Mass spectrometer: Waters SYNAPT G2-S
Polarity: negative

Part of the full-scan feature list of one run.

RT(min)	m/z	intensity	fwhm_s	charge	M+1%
8.13	1054.558	2.1e4	6	-	-
8.13	1076.537	1.5e4	6	1	83
8.13	289.217	1.3e4	8	1	21
8.13	718.341	1.3e4	8	1	65
8.13	711.389	1.1e4	8	1	37
8.13	1045.606	1.0e4	8	1	69
8.13	673.430	9.7e3	7	1	40
8.13	175.112	9.4e3	7	1	16
8.13	217.159	8.2e3	8	1	17
8.13	703.333	8.1e3	7	1	44
8.13	243.175	6.5e3	6	-	-
8.13	474.134	5.6e3	12	-	-
8.13	369.184	5.5e3	8	1	25
8.13	751.343	4.8e3	8	1	39
8.13	297.186	4.7e3	7	1	22
8.13	750.347	4.3e3	8	-	-
8.13	1023.619	3.9e3	6	1	63
8.13	1092.509	3.6e3	7	1	98
8.13	135.080	3.5e3	8	-	-
8.13	161.096	3.4e3	8	-	-
8.13	645.386	3.3e3	8	-	-
8.13	353.201	3.3e3	45	-	-
8.13	789.331	3.2e3	12	-	-
8.13	707.333	2.7e3	7	1	39
8.13	187.112	2.6e3	9	-	-
8.13	729.344	2.6e3	7	1	53
8.13	659.401	2.6e3	8	1	60
8.13	733.367	2.5e3	8	-	-
8.13	431.105	2.4e3	7	-	-
8.13	174.104	2.1e3	7	-	-
8.13	191.143	2.1e3	6	-	-
8.13	397.178	2.1e3	8	-	-
8.13	215.107	1.9e3	7	-	-
8.13	426.114	1.8e3	8	-	-
8.13	159.081	1.8e3	7	-	-
8.13	1119.469	1.7e3	5	-	-
8.13	206.130	1.7e3	6	-	-
8.13	748.333	1.6e3	6	-	-
8.13	203.143	1.6e3	5	-	-
8.13	1050.562	1.5e3	6	-	-
